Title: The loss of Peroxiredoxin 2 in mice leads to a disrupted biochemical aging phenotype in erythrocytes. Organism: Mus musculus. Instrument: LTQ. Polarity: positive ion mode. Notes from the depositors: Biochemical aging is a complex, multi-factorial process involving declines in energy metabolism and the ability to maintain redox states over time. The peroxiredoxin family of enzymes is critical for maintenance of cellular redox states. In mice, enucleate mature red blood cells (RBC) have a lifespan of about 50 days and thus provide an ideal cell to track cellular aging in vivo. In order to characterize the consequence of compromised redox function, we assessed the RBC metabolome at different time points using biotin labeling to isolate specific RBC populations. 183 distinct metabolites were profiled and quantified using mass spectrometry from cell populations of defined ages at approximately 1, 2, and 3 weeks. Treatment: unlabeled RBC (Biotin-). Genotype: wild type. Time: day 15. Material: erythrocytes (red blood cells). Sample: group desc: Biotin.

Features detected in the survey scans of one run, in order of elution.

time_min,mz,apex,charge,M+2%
5.14,334.3,5.0e4,-,-
5.14,748.5,5.0e4,-,-
5.14,684.3,4.8e4,-,-
5.14,430.5,4.8e4,-,-
5.14,257.2,4.0e4,-,-
5.14,304.1,4.0e4,-,-
5.14,314.2,3.8e4,-,-
5.14,546.4,2.9e4,-,-
5.14,619.5,2.9e4,-,-
5.14,221.2,2.8e4,-,-
5.14,340.4,2.4e4,-,-
5.14,406.2,2.4e4,-,-
5.14,551.2,2.1e4,-,-
5.14,783.6,1.9e4,-,-
5.14,579.5,1.9e4,1,-
5.14,662.8,1.7e4,-,-
5.14,590.6,1.6e4,-,-
5.14,790.7,1.6e4,-,-
5.14,774.4,1.5e4,-,-
5.14,577.6,1.5e4,-,-
5.14,673.7,1.4e4,-,-
5.14,643.4,1.3e4,-,-
5.14,491.0,1.3e4,-,-
5.14,107.1,1.1e4,-,-
5.14,703.6,1.1e4,-,-
5.14,769.0,1.0e4,-,-
5.15,434.6,6.4e4,-,-
5.15,388.4,5.8e4,-,-
5.15,272.2,5.6e4,-,-
5.15,258.1,5.0e4,-,-
5.15,305.2,4.1e4,-,-
5.15,859.9,2.7e4,-,-
5.15,760.4,2.7e4,1,-
5.15,467.1,2.6e4,-,-
5.15,481.4,2.2e4,-,-
5.15,572.5,2.1e4,-,-
5.15,497.6,2.0e4,-,-
5.15,781.2,1.7e4,-,-
5.15,788.6,1.6e4,-,-
5.15,487.4,1.5e4,-,-
5.15,615.6,1.5e4,-,-
5.15,640.4,1.5e4,-,-
5.15,463.4,1.5e4,-,-
5.15,637.3,9.9e3,-,-
5.15,477.9,7.4e4,-,-
5.15,409.3,7.2e4,-,-
5.15,363.3,6.4e4,-,-
5.15,364.1,5.5e4,-,-
5.15,718.3,3.6e4,1,-
5.15,519.3,1.9e4,-,-
5.15,499.3,1.7e4,-,-
5.15,566.4,1.5e4,-,-
5.15,608.5,1.3e4,-,-
5.15,653.0,1.2e4,-,-
5.16,299.2,8.5e4,-,-
5.16,542.1,8.2e4,-,-
5.16,104.2,7.1e4,-,-
5.16,319.3,6.4e4,-,-
5.16,269.2,6.2e4,-,-
5.16,259.2,5.9e4,-,-
5.16,343.3,5.5e4,-,-
5.16,784.5,5.1e4,-,-
5.16,537.2,5.1e4,-,-
5.16,786.5,4.7e4,-,-
5.16,827.3,4.3e4,-,-
5.16,328.1,4.1e4,-,-
5.16,824.9,3.6e4,-,-
5.16,701.7,3.2e4,-,-
5.16,673.1,3.0e4,-,-
5.16,222.3,2.9e4,-,-
5.16,803.3,2.7e4,-,-
5.16,840.4,2.6e4,-,-
5.16,486.3,2.5e4,-,-
5.16,822.7,2.4e4,-,-
5.16,616.4,2.3e4,-,-
5.16,366.2,2.3e4,-,-
5.16,495.3,2.1e4,-,-
5.16,639.2,2.1e4,-,-
5.16,792.4,1.8e4,-,-
5.16,820.3,1.6e4,-,-
5.16,599.3,1.3e4,-,-
5.16,724.0,1.0e4,-,-
5.17,695.1,7.1e4,-,-
5.17,541.5,7.0e4,-,-
5.17,243.1,6.9e4,-,-
5.17,292.1,6.2e4,-,-
5.17,700.9,6.2e4,1,-
5.17,677.2,6.2e4,-,-
5.17,329.2,5.5e4,-,-
5.17,479.0,5.5e4,-,-
5.17,331.1,5.2e4,-,-
5.17,320.2,5.2e4,-,-
5.17,543.3,4.8e4,-,-
5.17,288.1,4.5e4,-,-
5.17,766.3,4.3e4,-,-
5.17,796.6,4.1e4,-,-
5.17,275.3,3.0e4,-,-
5.17,482.0,2.8e4,-,-
5.17,506.3,2.6e4,-,-
5.17,540.2,2.4e4,-,-
5.17,536.1,2.2e4,-,-
5.17,635.7,2.0e4,-,-
5.17,134.2,1.8e4,-,-
5.17,571.4,1.8e4,-,-
5.17,512.2,1.8e4,-,-
5.17,756.9,1.7e4,-,-
5.17,554.3,1.6e4,-,-
5.17,875.1,9.7e3,-,-
5.17,754.4,4.8e4,1,-
5.17,351.3,4.3e4,-,-
5.17,621.6,3.6e4,1,-
5.17,744.5,3.3e4,-,-
5.17,617.2,2.4e4,-,-
5.17,469.4,2.0e4,-,-
5.17,717.3,2.0e4,-,-
5.17,782.6,1.8e4,-,-
5.17,905.0,1.6e4,-,-
5.18,207.1,8.3e4,-,-
5.18,398.2,6.4e4,-,-
5.18,174.6,5.3e4,-,-
5.18,807.5,4.9e4,-,-
5.18,350.4,4.5e4,-,-
5.18,352.4,2.6e4,-,-
5.18,901.8,2.2e4,-,-
5.18,776.5,7.1e4,-,-
5.18,472.4,6.9e4,-,-
5.18,477.4,5.9e4,-,-
5.18,466.2,5.8e4,-,-
5.18,809.6,3.9e4,-,-
5.18,568.3,2.0e4,-,-
5.18,703.2,1.7e4,-,-
5.18,743.6,1.7e4,-,-
5.19,708.7,4.1e4,-,-
5.19,677.6,3.2e4,-,-
5.19,379.3,3.1e4,-,-
5.19,664.3,2.9e4,-,-
5.19,737.3,2.2e4,-,-
5.19,767.3,2.1e4,-,-
5.19,294.5,2.1e4,-,-
5.19,600.4,2.0e4,-,-
5.19,535.0,2.0e4,-,-
5.19,520.4,2.0e4,-,-
5.19,532.4,1.8e4,-,-
5.19,952.2,1.2e4,-,-
5.20,456.0,8.0e4,1,-
5.20,739.6,8.0e4,-,-
5.20,835.2,7.8e4,-,-
5.20,363.3,5.1e4,-,-
5.20,676.0,4.9e4,-,-
5.20,349.4,4.9e4,-,-
5.20,649.9,4.7e4,-,-
5.20,800.2,4.4e4,-,-
5.20,344.4,4.4e4,-,-
5.20,904.2,4.1e4,-,-
5.20,458.4,4.0e4,-,-
5.20,465.1,3.9e4,-,-
5.20,710.8,3.5e4,-,-
5.20,802.4,3.4e4,-,-
5.20,830.2,2.8e4,-,-
5.20,816.5,2.5e4,-,-
5.20,849.0,2.4e4,-,-
5.20,635.4,2.0e4,-,-
5.20,213.2,6.5e4,-,-
5.20,408.5,6.5e4,-,-
5.20,357.3,6.0e4,-,-
5.20,209.1,5.1e4,-,-
5.20,437.4,5.0e4,-,-
5.20,489.2,4.1e4,-,-
5.20,644.7,3.6e4,-,-
5.20,754.9,3.4e4,-,-
5.20,491.4,3.2e4,-,-
5.20,726.3,2.3e4,-,-
5.21,788.8,2.6e4,-,-
5.21,242.2,1.9e4,-,-
5.21,680.6,1.6e4,-,-
5.21,220.3,1.4e4,-,-
5.21,144.2,1.4e4,-,-
5.21,529.4,1.0e4,-,-
5.22,320.2,6.1e4,-,-
5.22,259.2,6.0e4,-,-
5.22,235.3,5.4e4,-,-
5.22,281.3,5.4e4,-,-
5.22,211.2,3.1e4,-,-
5.22,237.2,2.2e4,-,-
5.22,679.6,2.0e4,-,-
5.22,545.5,1.6e4,-,-
5.22,413.3,8.1e4,-,-
5.22,304.2,2.8e4,-,-
5.22,552.0,2.7e4,-,-
5.22,228.3,2.6e4,-,-
5.22,137.1,1.8e4,-,-
5.22,742.3,1.8e4,-,-
5.22,705.7,1.3e4,-,-
5.23,660.4,8.3e4,1,-
5.23,412.2,6.6e4,-,-
5.23,406.1,3.0e4,-,-
5.23,249.3,2.8e4,-,-
5.23,266.3,2.6e4,-,-
5.23,466.8,2.2e4,-,-
5.23,155.2,2.1e4,-,-
